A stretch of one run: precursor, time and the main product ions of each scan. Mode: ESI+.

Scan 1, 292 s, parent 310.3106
|Product m/z|Abundance|
|---|---|
|310.3076|100|
|310.3126|57|
|149.1334|11|
|225.1995|7|
|269.0077|7|
|275.2657|7|
|275.2845|7|
|293.2896|7|
|59.0676|3|
|293.2630|3|
|295.0999|3|
|301.2847|3|

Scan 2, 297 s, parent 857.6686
|Product m/z|Abundance|
|---|---|
|857.6633|100|
|857.6716|57|
|857.6799|57|
|444.9158|5|
|661.0443|5|
|767.3638|5|
|769.8080|5|
|769.9100|5|
|775.4201|5|
|775.7781|5|
|786.3527|5|
|787.0779|5|
|795.7827|5|

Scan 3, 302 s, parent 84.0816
|Product m/z|Abundance|
|---|---|
|84.0824|100|
|84.0850|79|
|84.0785|68|
|84.0435|16|

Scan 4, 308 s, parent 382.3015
|Product m/z|Abundance|
|---|---|
|382.2987|100|
|382.3042|95|
|59.0599|5|
|59.0675|5|
|239.1632|5|
|276.9908|5|
|281.1472|5|

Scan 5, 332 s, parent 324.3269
|Product m/z|Abundance|
|---|---|
|324.3230|100|
|324.3306|56|
|279.1613|10|
|205.0801|5|
|279.1519|5|
|307.2439|5|
|59.0676|3|

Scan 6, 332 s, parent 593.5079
|Product m/z|Abundance|
|---|---|
|593.4259|100|
|593.4431|96|
|593.4363|96|
|593.5016|69|
|593.9388|65|
|593.4534|62|
|593.9492|61|
|593.5120|59|
|593.5189|47|
|593.4879|40|
|593.9561|34|
|593.5292|26|
|593.4741|23|
|593.9251|19|

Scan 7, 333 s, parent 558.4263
|Product m/z|Abundance|
|---|---|
|558.4242|100|
|558.4308|100|
|549.8996|11|
|556.6794|5|
|556.7094|5|

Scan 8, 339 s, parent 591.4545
|Product m/z|Abundance|
|---|---|
|591.4583|100|
|352.3452|5|
|401.3548|5|
|427.8593|5|
|428.3651|5|
|441.9074|5|
|487.9940|5|
|503.9117|5|
|503.9815|5|
|531.3225|5|
|539.5875|5|
|547.2617|5|
|547.8502|5|
|547.8998|5|
|550.4526|5|
|574.4667|5|

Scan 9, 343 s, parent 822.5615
|Product m/z|Abundance|
|---|---|
|822.5618|100|
|822.5536|96|
|804.5400|35|
|804.5560|35|
|804.5761|16|
|804.5240|13|

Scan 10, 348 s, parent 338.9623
|Product m/z|Abundance|
|---|---|
|338.9573|100|
|338.9625|100|
|256.9655|76|
|322.3260|76|
|59.0610|49|
|256.9361|49|
|304.3062|49|

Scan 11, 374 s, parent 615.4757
|Product m/z|Abundance|
|---|---|
|615.4798|100|
|606.9324|38|
|132.1429|12|

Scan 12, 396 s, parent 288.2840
|Product m/z|Abundance|
|---|---|
|271.2630|100|
|288.2836|64|
|271.2560|57|
|271.2677|57|
|271.2770|29|
|159.1379|14|
|271.2467|14|
|83.0788|7|
|272.1154|7|

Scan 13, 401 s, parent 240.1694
|Product m/z|Abundance|
|---|---|
|127.0856|100|
|240.1700|100|
|240.1656|84|
|127.0951|51|
|180.9784|51|
|84.0823|33|
|85.0398|33|
|164.0751|33|
|180.9689|33|
|222.1398|16|

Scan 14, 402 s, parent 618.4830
|Product m/z|Abundance|
|---|---|
|618.4771|100|
|618.4877|87|
|556.8366|13|
|60.0828|7|
|531.3333|7|
|536.2625|7|
|556.7766|7|
|556.8900|7|

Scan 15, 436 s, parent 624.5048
|Product m/z|Abundance|
|---|---|
|624.5044|100|
|624.4973|60|
|518.9237|10|
|59.0751|5|

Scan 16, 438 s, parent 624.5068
|Product m/z|Abundance|
|---|---|
|624.5111|100|
|89.0630|5|

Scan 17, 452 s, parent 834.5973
|Product m/z|Abundance|
|---|---|
|834.5992|100|
|816.5705|17|
|492.4744|5|
|816.5544|5|

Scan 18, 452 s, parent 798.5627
|Product m/z|Abundance|
|---|---|
|798.5638|100|
|798.5718|93|
|798.5519|58|
|798.5958|37|
|798.5878|34|
|798.6437|15|
|798.6077|14|
|798.5199|12|
|798.5279|12|
|798.6198|10|
|798.4919|7|
|798.4281|5|
|798.6277|5|
|798.6517|5|
|798.6597|5|
|799.0031|2|
|799.0470|2|

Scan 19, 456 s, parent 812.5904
|Product m/z|Abundance|
|---|---|
|754.5300|100|
|812.5912|92|
|754.5378|80|
|754.5456|80|
|754.5145|62|
|754.5223|54|
|754.5572|43|
|754.5688|28|
|754.4990|23|

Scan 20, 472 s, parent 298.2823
|Product m/z|Abundance|
|---|---|
|298.2783|100|
|298.2856|50|
|266.2502|23|
|266.2663|18|
|248.2463|14|
|256.9701|14|
|107.0854|9|
|125.1278|9|
|138.1357|9|
|164.1457|9|
|248.2374|9|
|281.1691|9|
|282.0583|9|
|280.2743|4|
|281.0957|4|
|281.1502|4|

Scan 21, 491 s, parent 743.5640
|Product m/z|Abundance|
|---|---|
|743.5587|100|
|743.5664|50|
|571.5417|25|
|571.5485|25|
|571.5552|25|
|571.5687|25|
|571.5248|10|

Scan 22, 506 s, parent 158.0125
|Product m/z|Abundance|
|---|---|
|98.9741|100|
|158.0098|80|
|158.0133|78|
|98.9783|60|
|113.9860|5|
|116.9465|5|

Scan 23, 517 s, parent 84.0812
|Product m/z|Abundance|
|---|---|
|84.0823|100|
|84.0784|76|
|84.0862|52|
|84.0551|7|
|84.0434|3|
|84.1095|3|

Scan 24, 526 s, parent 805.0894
|Product m/z|Abundance|
|---|---|
|764.5533|100|
|782.5864|100|

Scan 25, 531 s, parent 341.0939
|Product m/z|Abundance|
|---|---|
|341.0970|100|
|341.0892|55|
|280.9304|5|
|59.0622|2|
|247.0461|2|
|258.9448|2|

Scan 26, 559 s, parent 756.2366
|Product m/z|Abundance|
|---|---|
|732.5661|100|
|145.0877|50|
|184.0690|50|
|571.5692|50|
|698.4412|50|
|752.5671|50|
|754.2153|50|
|754.2852|50|

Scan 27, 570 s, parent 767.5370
|Product m/z|Abundance|
|---|---|
|758.5677|100|
|767.5326|66|
|758.5521|54|
|758.5794|46|
|758.5405|33|
|759.5604|33|
|759.5759|29|
|759.5526|27|
|758.5911|26|
|759.5876|22|
|759.5370|19|

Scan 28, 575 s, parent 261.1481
|Product m/z|Abundance|
|---|---|
|200.9617|100|
|88.1084|50|
|104.9964|50|
|113.0620|50|
|149.0303|50|
|151.0604|50|
|156.9621|50|
|174.0032|50|
|175.0634|50|
|177.0770|50|
|178.1276|50|
|188.1477|50|
|189.1490|50|
|197.1543|50|
|200.0234|50|
|201.0759|50|
|243.1552|50|

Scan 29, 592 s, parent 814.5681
|Product m/z|Abundance|
|---|---|
|814.5573|100|
|814.5653|86|
|756.6074|70|
|814.5774|63|
|756.6229|60|
|756.6346|60|
|756.6151|56|
|756.6462|40|

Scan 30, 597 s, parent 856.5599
|Product m/z|Abundance|
|---|---|
|856.5710|100|
|856.5586|78|
|856.5504|46|
|798.5829|28|
|798.5948|28|
|798.6028|23|
|798.6108|23|

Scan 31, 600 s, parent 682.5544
|Product m/z|Abundance|
|---|---|
|682.5514|100|
|682.5588|90|
|337.2768|33|
|337.2638|25|
|647.4996|16|
|665.5131|16|
|81.0756|8|
|441.3204|8|
|545.9084|8|

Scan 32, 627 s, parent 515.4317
|Product m/z|Abundance|
|---|---|
|329.2216|100|
|515.4298|86|
|329.2113|85|
|143.0154|71|
|329.2062|57|
|55.0197|14|
|329.1985|14|

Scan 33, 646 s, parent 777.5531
|Product m/z|Abundance|
|---|---|
|777.5495|100|
|777.5574|80|
|168.0683|5|
|184.0729|5|

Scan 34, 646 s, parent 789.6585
|Product m/z|Abundance|
|---|---|
|731.5868|100|
|731.5944|69|
|731.6174|48|
|789.6599|45|
|789.6519|37|
|789.6678|36|
|731.5677|32|

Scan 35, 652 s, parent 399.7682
|Product m/z|Abundance|
|---|---|
|399.7722|100|
|399.7637|87|
|321.2089|73|
|321.2191|60|
|321.1963|13|
|322.2176|13|

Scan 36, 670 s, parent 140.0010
|Product m/z|Abundance|
|---|---|
|98.9743|100|
|98.9771|67|
|98.9799|56|
|140.0004|37|
|98.9701|23|
|98.0473|10|
|54.9863|8|
|98.0837|5|
|54.9915|5|
|99.0910|5|
|56.9693|2|
|82.0634|2|
|101.0314|2|

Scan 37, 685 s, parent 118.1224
|Product m/z|Abundance|
|---|---|
|118.1250|100|
|118.1220|67|
|118.1189|43|
|86.0978|19|
|86.1017|14|
|101.1227|14|
|72.0897|9|
|101.0574|9|
|58.0636|5|

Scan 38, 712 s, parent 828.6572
|Product m/z|Abundance|
|---|---|
|770.6099|100|
|828.6568|85|
|828.6689|65|
|770.6257|45|
|770.5903|40|
|770.6178|40|
|770.5825|35|
|770.5668|15|

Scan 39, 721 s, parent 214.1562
|Product m/z|Abundance|
|---|---|
|214.1541|100|
|127.0842|21|
|84.0787|10|
|197.1224|10|
|81.0693|5|
|88.0738|5|
|89.1258|5|
|127.0795|5|
|127.1113|5|
|128.9466|5|
|130.9162|5|
|153.1111|5|

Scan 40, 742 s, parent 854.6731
|Product m/z|Abundance|
|---|---|
|854.6624|100|
|854.6747|92|
|796.6123|87|
|854.6830|84|
|796.6402|66|
|796.6003|62|
|796.6282|50|
|796.5884|37|

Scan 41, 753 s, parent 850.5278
|Product m/z|Abundance|
|---|---|
|850.5403|100|
|790.4983|89|
|790.5063|89|
|790.4864|66|
|790.5182|66|
|790.5341|66|
|850.5321|66|
|850.5198|55|
|790.4705|34|

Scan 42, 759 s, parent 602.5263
|Product m/z|Abundance|
|---|---|
|602.5196|100|
|602.5334|100|
|133.0816|8|

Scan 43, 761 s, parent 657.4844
|Product m/z|Abundance|
|---|---|
|657.4854|100|
|329.2526|4|
|384.3329|4|
|528.8510|4|
|536.7890|4|
|551.9228|4|
|553.1549|4|
|596.0414|4|
|613.2103|4|
|613.8298|4|
|635.7711|4|

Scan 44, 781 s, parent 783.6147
|Product m/z|Abundance|
|---|---|
|783.6157|100|
|184.0706|4|
|286.1374|4|
|752.2166|4|
|752.2825|4|
|753.8373|4|
|781.6275|4|

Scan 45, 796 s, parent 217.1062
|Product m/z|Abundance|
|---|---|
|217.1042|100|
|158.0115|62|
|158.0079|48|
|158.0168|38|
|98.9699|9|
|98.9882|9|
|158.0008|9|
|175.9822|9|
|199.1627|9|

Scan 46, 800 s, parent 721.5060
|Product m/z|Abundance|
|---|---|
|721.5060|100|
|59.0579|5|
|669.7909|5|
|677.9847|5|
|678.0325|5|
|678.1171|5|
|686.5540|5|
|690.7920|5|

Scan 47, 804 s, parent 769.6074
|Product m/z|Abundance|
|---|---|
|769.6003|100|
|769.6160|76|
|769.6082|69|
|628.6095|12|
|91.0623|6|

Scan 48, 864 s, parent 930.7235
|Product m/z|Abundance|
|---|---|
|930.7146|100|
|930.7275|80|
|930.7361|80|
|829.6880|12|

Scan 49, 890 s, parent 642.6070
|Product m/z|Abundance|
|---|---|
|642.5980|100|
|607.5630|72|
|642.6087|66|
|607.5734|63|
|607.5421|33|
|607.5839|33|
|625.5778|24|
|341.3055|21|
|607.5351|18|

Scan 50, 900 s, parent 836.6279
|Product m/z|Abundance|
|---|---|
|836.6384|100|
|836.6303|60|
|819.6147|8|
|819.6633|8|

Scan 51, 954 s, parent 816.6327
|Product m/z|Abundance|
|---|---|
|816.6230|100|
|816.6352|92|
|538.3777|14|

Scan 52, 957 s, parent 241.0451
|Product m/z|Abundance|
|---|---|
|241.0441|100|
|181.0238|74|
|181.0276|69|
|181.0181|58|
|139.9966|31|
|182.9929|31|
|122.9686|21|
|163.9935|21|
|181.9756|16|

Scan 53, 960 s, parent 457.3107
|Product m/z|Abundance|
|---|---|
|457.3155|100|
|457.3094|79|
|59.0609|10|
|59.0652|7|
|173.0349|7|
|399.2269|7|
|399.2692|7|
|440.2553|7|

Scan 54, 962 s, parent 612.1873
|Product m/z|Abundance|
|---|---|
|612.1920|100|
|612.1850|78|
|357.0818|17|

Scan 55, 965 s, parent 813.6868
|Product m/z|Abundance|
|---|---|
|813.7011|100|
|813.6648|79|
|813.6810|73|
|813.6567|71|
|813.6931|71|
|813.6406|65|
|813.6326|54|
|813.6245|40|
|813.7132|38|
|813.6124|29|
|813.5963|25|
|813.7374|21|
|813.7575|19|
|813.7898|13|
|813.5601|11|
|813.8623|11|
|814.0679|8|

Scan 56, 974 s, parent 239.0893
|Product m/z|Abundance|
|---|---|
|179.0275|100|
|179.0218|83|
|137.9993|50|
|138.0026|34|
|161.9983|34|
|180.9932|31|
|180.9989|28|
|89.0628|19|

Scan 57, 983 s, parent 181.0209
|Product m/z|Abundance|
|---|---|
|181.0240|100|
|139.9951|77|
|181.0182|46|
|122.9797|38|
|122.9828|31|
|122.9703|23|
|163.9719|23|
|163.9972|23|

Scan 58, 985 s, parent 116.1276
|Product m/z|Abundance|
|---|---|
|74.0979|100|
|72.0831|6|

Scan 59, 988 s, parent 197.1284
|Product m/z|Abundance|
|---|---|
|197.1317|100|
|155.0784|26|
|155.0836|22|
|113.0358|11|
|179.0237|11|

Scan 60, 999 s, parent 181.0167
|Product m/z|Abundance|
|---|---|
|139.9986|100|
|139.9935|63|
|163.9955|63|
|181.0165|63|
|181.0203|63|
|140.0019|54|
|122.9735|46|
|122.9798|37|
|139.9668|37|

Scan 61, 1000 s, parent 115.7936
|Product m/z|Abundance|
|---|---|
|74.0991|100|
|72.0831|4|

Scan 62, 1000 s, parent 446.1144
|Product m/z|Abundance|
|---|---|
|446.1181|100|
|59.0609|67|
|59.0674|51|
|342.0419|33|
|430.0726|33|

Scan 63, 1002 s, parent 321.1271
|Product m/z|Abundance|
|---|---|
|321.1248|100|
|321.1299|84|
|159.0663|10|
|244.1516|10|
|262.9819|10|
|59.0664|5|

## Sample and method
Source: Homo sapiens
Study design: Plasma lipidomics of women with cervical intraepithelial neoplasia grades 1 and 2/3, cervical cancer, and healthy controls. The study asks how plasma lipids change along progression from normal to precancer to cancer.
Preparation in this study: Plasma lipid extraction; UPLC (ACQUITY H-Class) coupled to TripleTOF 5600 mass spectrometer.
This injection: material: plasma
Title: Comparable plasma lipid changes in patients with high-grade cervical intraepithelial neoplasia and patients with cervical cancer
Accession: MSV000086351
